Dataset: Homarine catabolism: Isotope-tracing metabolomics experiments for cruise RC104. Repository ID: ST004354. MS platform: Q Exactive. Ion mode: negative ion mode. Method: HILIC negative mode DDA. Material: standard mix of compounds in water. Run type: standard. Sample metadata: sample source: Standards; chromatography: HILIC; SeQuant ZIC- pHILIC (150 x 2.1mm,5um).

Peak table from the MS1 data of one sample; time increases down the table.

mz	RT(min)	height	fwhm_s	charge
258.911	18.94	1.0e4	5	-
157.000	18.94	9.8e3	7	-
141.066	18.96	1.5e4	26	-
61.005	18.96	1.3e4	9	-
176.082	18.96	1.3e4	11	-
212.928	18.96	1.2e4	16	-
90.976	18.96	1.2e4	12	-
61.009	18.96	1.1e4	16	-
125.899	18.96	9.8e3	15	-
150.958	18.98	6.7e4	135	-
99.008	18.98	1.4e4	47	-
208.449	18.98	1.2e4	12	-
94.040	18.98	1.2e4	58	-
100.945	18.98	1.0e4	11	-
255.923	19.00	1.7e4	53	-
135.038	19.00	1.5e4	21	-
212.055	19.02	8.8e4	60	-
145.097	19.02	4.8e4	21	-
90.965	19.02	1.4e4	41	-
73.016	19.02	1.2e4	18	-
262.414	19.02	1.1e4	28	-
75.007	19.04	4.9e4	9	-
61.992	19.04	1.3e4	44	-
121.028	19.07	3.3e4	10	-
212.018	19.07	2.9e4	39	-
251.422	19.07	1.8e4	75	-
114.055	19.07	1.6e4	35	-
200.094	19.07	1.5e4	64	-
61.043	19.07	1.2e4	13	-
61.036	19.09	3.4e4	15	-
233.934	19.09	1.1e4	14	-
154.086	19.09	1.1e4	10	-
243.100	19.09	1.0e4	7	-
72.008	19.10	2.0e4	29	-
162.078	19.10	1.7e4	8	-
97.003	19.10	1.2e4	8	-
125.071	19.10	1.0e4	20	-
160.949	19.13	1.0e4	7	-
211.939	19.13	1.0e4	10	-
121.028	19.15	2.9e4	5	-
